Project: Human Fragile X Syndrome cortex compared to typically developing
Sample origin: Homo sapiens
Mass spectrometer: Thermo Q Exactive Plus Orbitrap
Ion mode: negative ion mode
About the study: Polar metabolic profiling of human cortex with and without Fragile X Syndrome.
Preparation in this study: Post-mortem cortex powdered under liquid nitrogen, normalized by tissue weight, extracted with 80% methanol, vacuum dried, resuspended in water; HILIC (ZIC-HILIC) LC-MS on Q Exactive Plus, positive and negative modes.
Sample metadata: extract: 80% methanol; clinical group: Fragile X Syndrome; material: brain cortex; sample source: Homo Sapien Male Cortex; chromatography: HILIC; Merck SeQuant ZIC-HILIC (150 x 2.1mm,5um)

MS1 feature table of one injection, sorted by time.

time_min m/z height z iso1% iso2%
0.04 225.089 8.0e4 - - -
0.04 230.104 3.2e4 - - -
0.04 255.100 3.1e4 - - -
0.04 224.094 3.0e4 - - -
0.18 121.028 2.1e5 - - -
0.21 88.039 2.2e5 - - -
0.23 91.029 1.6e5 - - -
0.25 270.889 2.8e4 - - -
0.28 78.966 3.1e4 - - -
0.30 124.050 6.4e4 - - -
0.30 176.894 3.2e4 - - -
0.30 143.915 3.1e4 - - -
0.33 134.046 5.3e4 - - -
0.35 148.051 1.1e5 - - -
0.35 121.051 1.0e5 - - -
0.35 216.089 3.0e4 - - -
0.38 90.008 2.3e5 - - -
0.38 216.853 1.0e5 - - -
0.38 124.050 7.4e4 - - -
0.42 96.008 4.4e4 - - -
0.45 143.107 2.3e5 - - -
0.45 115.075 2.2e5 - - -
0.45 217.853 3.3e4 - - -
0.47 117.927 1.7e5 - - -
0.47 114.933 7.6e4 - - -
0.47 99.925 4.5e4 - - -
0.50 120.056 1.6e5 - - -
0.59 143.107 2.3e5 - - -
0.59 115.075 2.0e5 - - -
0.59 121.051 1.8e5 - - -
0.59 150.066 1.6e5 - - -
0.59 122.035 1.5e5 - - -
0.59 138.066 8.3e4 - - -
0.59 99.019 7.8e4 - - -
0.59 202.073 5.1e4 - - -
0.59 111.055 5.0e4 - - -
0.59 214.073 4.4e4 - - -
0.59 135.030 4.3e4 - - -
0.59 94.003 4.2e4 - - -
0.59 150.030 4.2e4 - - -
0.59 120.019 3.9e4 - - -
0.59 174.066 3.8e4 - - -
0.59 98.035 3.5e4 - - -
0.59 204.088 3.4e4 - - -
0.59 191.057 3.4e4 - - -
0.59 110.024 3.4e4 - - -
0.59 89.013 3.3e4 - - -
0.59 146.054 3.3e4 - - -
0.59 228.089 3.2e4 - - -
0.59 179.056 3.1e4 - - -
0.59 104.024 2.9e4 - - -
0.59 173.117 2.8e4 - - -
0.62 121.028 2.5e5 - - -
0.62 82.028 2.0e5 - - -
0.62 114.018 7.9e4 - - -
0.62 139.050 3.1e4 - - -
0.69 113.034 2.9e4 - - -
0.74 183.067 5.4e4 - - -
0.74 184.062 4.5e4 - - -
0.74 159.030 3.2e4 - - -
0.76 116.034 3.0e4 - - -
0.79 88.039 2.6e5 - - -
0.79 113.047 3.6e4 - - -
0.81 197.957 2.8e4 - - -
0.84 120.056 2.2e5 - - -
0.84 122.035 1.4e5 - - -
0.84 138.066 7.3e4 - - -
0.84 200.057 3.2e4 - - -
0.84 142.040 3.1e4 - - -
0.86 115.075 2.0e5 - - -
0.86 133.991 3.7e4 - - -
0.93 171.067 2.6e5 - - -
0.93 157.051 2.6e5 - - -
0.93 105.045 2.4e5 - - -
0.93 133.051 2.0e5 - - -
0.93 150.066 1.8e5 - - -
0.93 107.043 1.7e5 - - -
0.93 110.035 1.1e5 - - -
0.93 187.062 9.5e4 - - -
0.93 160.051 8.3e4 - - -
0.93 213.089 8.2e4 - - -
0.93 96.055 7.5e4 - - -
0.93 133.040 6.9e4 - - -
0.93 216.089 6.7e4 - - -
0.93 135.055 6.6e4 - - -
0.93 119.024 6.5e4 - - -
0.93 134.071 6.5e4 - - -
0.93 158.046 6.4e4 - - -
0.93 190.073 6.3e4 - - -
0.93 123.019 5.6e4 - - -
0.93 116.024 5.4e4 - - -
0.93 174.066 5.0e4 - - -
0.93 97.039 5.0e4 - - -
0.93 214.073 4.7e4 - - -
0.93 188.057 4.7e4 - - -
0.93 150.030 4.6e4 - - -
0.93 196.062 4.5e4 - - -
0.93 89.013 4.1e4 - - -
0.93 169.051 3.8e4 - - -
0.93 243.100 3.8e4 - - -
0.93 158.035 3.5e4 - - -
0.93 230.104 3.2e4 - - -
0.93 191.093 3.1e4 - - -
0.93 224.094 3.1e4 - - -
0.93 135.019 3.0e4 - - -
0.93 223.073 2.9e4 - - -
0.93 241.084 2.9e4 - - -
0.93 251.105 2.9e4 - - -
0.96 121.051 2.5e5 - - -
0.96 148.051 2.4e5 - - -
0.96 134.035 2.3e5 - - -
0.96 82.028 2.3e5 - - -
0.96 92.024 2.0e5 - - -
0.96 118.040 2.0e5 - - -
0.96 136.051 1.9e5 - - -
0.96 147.067 1.8e5 - - -
0.96 159.067 1.8e5 - - -
0.96 82.040 1.7e5 - - -
0.96 81.044 1.4e5 - - -
0.96 124.050 1.3e5 - - -
0.96 107.024 1.3e5 - - -
0.96 162.066 1.3e5 - - -
0.96 189.077 9.3e4 - - -
0.96 149.046 8.9e4 - - -
0.96 95.024 8.7e4 - - -
0.96 86.023 8.3e4 - - -
0.96 172.062 8.1e4 - - -
0.96 173.046 8.0e4 - - -
0.96 125.035 7.4e4 - - -
0.96 108.055 7.0e4 - - -
0.96 99.019 6.9e4 - - -
0.96 146.035 6.7e4 - - -
0.96 119.060 6.0e4 - - -
0.96 161.082 5.3e4 - - -
0.96 135.067 5.2e4 - - -
0.96 164.046 5.1e4 - - -
0.96 212.094 5.0e4 - - -
0.96 138.030 4.8e4 - - -
0.96 96.008 4.4e4 - - -
0.96 162.078 4.3e4 - - -
0.96 127.050 3.9e4 - - -
0.96 204.088 3.6e4 - - -
0.96 193.073 3.3e4 - - -
0.96 178.061 3.1e4 - - -
1.01 135.970 2.9e4 - - -
1.01 110.043 2.8e4 - - -
1.03 113.047 2.9e4 - - -
1.10 102.055 3.1e5 - - -
1.13 100.039 3.8e4 - - -
1.13 164.082 3.6e4 - - -
1.13 228.932 3.5e4 - - -
1.13 94.003 3.0e4 - - -
1.15 120.056 2.7e5 - - -
1.15 131.035 2.4e5 - - -
1.15 130.040 2.3e5 - - -
1.15 90.008 2.2e5 - - -
1.15 105.045 2.1e5 1 7 -
1.15 134.035 2.0e5 - - -
1.15 157.051 1.8e5 - - -
1.15 118.040 1.8e5 - - -
1.15 121.051 1.6e5 - - -
1.15 150.066 1.5e5 - - -
1.15 123.055 1.5e5 - - -
1.15 186.078 1.3e5 - - -
1.15 144.056 1.1e5 - - -
1.15 175.062 1.0e5 - - -
1.15 198.078 9.7e4 - - -
1.15 146.071 8.7e4 - - -
1.15 137.035 7.2e4 - - -
1.15 116.024 6.4e4 - - -
1.15 187.062 5.6e4 - - -
1.15 111.055 5.2e4 - - -
1.15 225.089 5.1e4 - - -
1.15 165.077 5.1e4 - - -
1.15 135.055 5.0e4 - - -
1.15 156.056 4.9e4 - - -
1.15 214.073 4.8e4 - - -
1.15 152.045 4.5e4 - - -
1.15 135.030 4.5e4 - - -
1.15 158.071 4.5e4 - - -
1.15 89.013 4.1e4 - - -
1.15 228.089 4.1e4 - - -
1.15 191.093 3.9e4 - - -
1.15 162.959 3.7e4 - - -
1.15 203.093 3.3e4 - - -
1.15 191.057 3.2e4 - - -
1.15 113.034 3.2e4 - - -
1.15 200.057 3.1e4 - - -
1.15 237.089 2.9e4 - - -
1.15 188.057 2.9e4 - - -
1.15 244.906 2.8e4 - - -
1.15 188.093 2.8e4 - - -
1.15 110.043 2.8e4 - - -
1.15 159.030 2.8e4 - - -
1.18 177.077 8.0e4 - - -
1.18 93.008 7.3e4 - - -
1.18 200.094 5.6e4 - - -
1.18 212.094 3.9e4 - - -
1.18 160.062 3.5e4 - - -
1.18 166.061 3.4e4 - - -
